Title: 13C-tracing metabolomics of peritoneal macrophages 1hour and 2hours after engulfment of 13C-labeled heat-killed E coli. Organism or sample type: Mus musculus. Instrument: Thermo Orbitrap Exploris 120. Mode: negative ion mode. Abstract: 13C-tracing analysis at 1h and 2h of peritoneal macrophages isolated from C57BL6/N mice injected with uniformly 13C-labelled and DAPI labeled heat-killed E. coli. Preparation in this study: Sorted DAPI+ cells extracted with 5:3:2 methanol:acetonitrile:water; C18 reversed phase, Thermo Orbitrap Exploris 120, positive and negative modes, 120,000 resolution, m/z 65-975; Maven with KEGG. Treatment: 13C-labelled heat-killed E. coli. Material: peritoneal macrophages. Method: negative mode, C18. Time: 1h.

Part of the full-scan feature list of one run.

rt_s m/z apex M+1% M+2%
105 241.996 9.6e4 - -
105 601.236 8.0e4 - -
105 163.953 7.6e4 - -
105 176.970 7.3e4 - -
105 296.045 6.9e4 - -
106 236.971 3.3e5 - -
106 297.171 2.3e5 - -
106 295.122 1.3e5 - -
106 461.167 1.2e5 - -
106 106.041 9.1e4 - -
106 350.151 9.1e4 - -
106 192.083 9.1e4 - -
106 249.032 7.1e4 - -
106 341.160 6.8e4 - -
106 214.145 4.7e5 13 -
106 232.975 1.4e5 - -
106 115.921 1.0e5 - -
106 165.056 8.1e4 - -
106 213.113 1.0e5 - -
106 173.037 6.8e4 - -
107 239.129 1.6e5 - -
107 262.033 1.3e5 - -
107 227.041 1.1e5 - -
107 207.942 7.0e4 - -
107 234.064 1.5e5 - -
107 257.139 1.1e5 - -
107 211.098 9.4e4 - -
107 236.977 7.6e4 - -
107 213.026 7.2e4 - -
107 197.020 7.0e4 - -
107 168.103 6.6e4 - -
107 112.986 7.0e5 - -
107 236.096 3.9e5 - -
107 227.129 2.5e5 - -
107 222.956 8.1e4 - -
107 224.056 7.6e4 - -
107 207.106 6.7e5 - -
107 149.061 4.1e5 - -
107 185.082 3.4e5 - -
107 380.051 2.1e5 - -
107 483.152 1.0e5 - -
107 247.072 1.0e5 - -
107 201.077 8.9e4 - -
108 127.001 7.0e5 - -
108 417.213 2.3e5 33 -
108 687.272 1.6e5 34 -
108 289.129 1.3e5 - -
108 253.047 9.9e4 - -
108 441.198 8.8e4 - -
108 242.070 8.0e4 - -
108 483.164 6.8e4 - -
108 249.078 4.0e5 31 -
108 189.077 2.7e5 - -
108 281.143 2.5e5 - -
108 245.139 2.0e5 - -
108 519.149 1.9e5 33 -
108 343.140 1.5e5 - -
108 269.140 1.1e5 - -
108 303.145 1.0e5 - -
108 217.010 8.4e4 - -
108 547.113 7.9e4 - -
108 87.045 7.8e4 - -
108 185.118 6.8e5 9 -
108 497.167 6.3e5 23 7
108 121.029 3.4e5 - -
108 301.041 3.2e5 - -
108 87.009 3.0e5 - -
108 101.024 2.3e5 - -
108 239.069 2.2e5 - -
108 322.000 2.0e5 21 -
108 115.040 1.9e5 - -
108 434.991 1.3e5 - -
108 160.939 8.1e4 - -
108 301.102 1.9e5 - -
108 306.991 1.4e5 - -
108 290.028 1.2e5 - -
108 343.125 1.1e5 - -
108 389.146 9.6e4 - -
108 209.085 9.4e4 - -
108 331.140 8.0e4 - -
108 289.166 7.7e4 - -
108 511.183 7.6e4 - -
108 317.124 7.5e4 - -
108 305.124 6.6e4 - -
109 80.917 4.9e5 - -
109 255.088 4.5e5 25 -
109 363.060 1.6e5 - -
109 241.108 1.4e5 - -
109 273.127 1.2e5 - -
109 406.130 1.1e5 - -
109 329.161 8.8e4 - -
109 436.988 6.8e4 - -
109 161.100 4.5e5 - -
109 300.044 3.7e5 21 10
109 301.166 2.5e5 21 -
109 279.127 1.2e5 - -
109 175.080 1.1e5 - -
109 498.290 1.1e5 - -
109 276.054 7.1e5 16 32
109 267.073 3.9e5 11 10
109 257.103 3.8e5 12 -
109 241.144 3.1e5 20 -
109 287.087 2.6e5 - -
109 357.977 2.1e5 - -
109 416.980 1.4e5 - -
109 297.134 1.3e5 - -
109 367.032 1.3e5 - -
109 222.067 1.2e5 - -
109 259.155 1.2e5 - -
109 259.191 1.2e5 - -
109 331.972 8.4e4 - -
109 151.040 8.3e4 - -
109 427.219 7.5e4 - -
109 197.082 7.2e4 - -
109 268.072 6.6e4 - -
110 300.102 7.3e5 - -
110 301.096 6.5e5 - -
110 302.073 4.9e5 - -
110 431.229 4.4e5 28 -
110 377.022 3.1e5 20 20
110 342.001 1.3e5 - -
110 262.096 1.2e5 - -
110 165.019 1.1e5 - -
110 381.048 8.3e4 - -
110 359.974 7.9e4 - -
110 103.040 6.6e5 - -
110 229.145 4.9e5 16 -
110 143.071 8.8e4 - -
110 225.113 8.5e4 - -
110 115.076 2.3e5 - -
110 307.065 1.3e5 - -
110 569.201 1.3e5 - -
110 119.947 1.2e5 - -
110 171.066 1.2e5 - -
110 773.309 1.2e5 - -
110 346.049 1.2e5 - -
110 355.018 1.0e5 - -
110 596.220 9.2e4 - -
110 356.016 8.2e4 - -
110 74.025 8.0e4 - -
110 321.156 7.5e4 - -
110 601.211 7.0e4 - -
110 337.009 6.8e4 - -
110 118.927 2.2e5 - -
110 318.980 2.0e5 - -
110 362.970 2.0e5 - -
110 249.153 1.9e5 - -
110 305.161 1.8e5 - -
110 445.138 1.7e5 26 -
110 135.045 1.7e5 - -
110 99.045 1.4e5 - -
110 633.150 1.1e5 - -
110 333.156 1.1e5 - -
110 357.014 1.0e5 - -
110 363.943 1.0e5 - -
110 482.254 9.5e4 - -
111 211.127 4.8e5 - -
111 194.906 3.3e5 - -
111 278.051 3.0e5 - -
111 163.840 2.1e5 - -
111 146.025 2.1e5 - -
111 321.081 1.8e5 - -
111 281.088 1.4e5 - -
111 317.161 1.4e5 - -
111 223.064 9.5e4 - -
111 99.926 7.8e4 - -
111 313.148 7.1e4 - -
111 167.834 6.7e4 - -
111 103.040 5.8e5 - -
111 215.092 4.3e5 12 -
111 444.143 1.9e5 - -
111 92.928 1.6e5 - -
111 102.957 1.5e5 - -
111 341.002 1.2e5 - -
111 271.119 1.0e5 - -
111 303.181 9.4e4 - -
111 288.083 8.5e4 - -
111 351.052 7.6e4 - -
111 261.026 3.1e5 - -
111 340.002 2.9e5 - -
111 447.134 2.9e5 - -
111 89.024 2.5e5 - -
111 155.071 1.6e5 - -
111 100.934 1.5e5 - -
111 349.073 1.3e5 - -
111 363.203 1.2e5 - -
111 144.923 1.0e5 - -
111 222.070 9.8e4 - -
111 197.118 8.0e4 - -
111 253.108 7.9e4 - -
111 347.047 7.1e4 - -
111 165.837 1.7e5 - -
111 306.201 1.6e5 - -
111 297.065 1.5e5 - -
111 230.122 9.9e4 - -
111 341.179 9.4e4 - -
111 313.129 9.0e4 - -
111 573.292 7.4e4 - -
111 375.202 6.9e4 - -
112 315.181 6.8e5 20 -
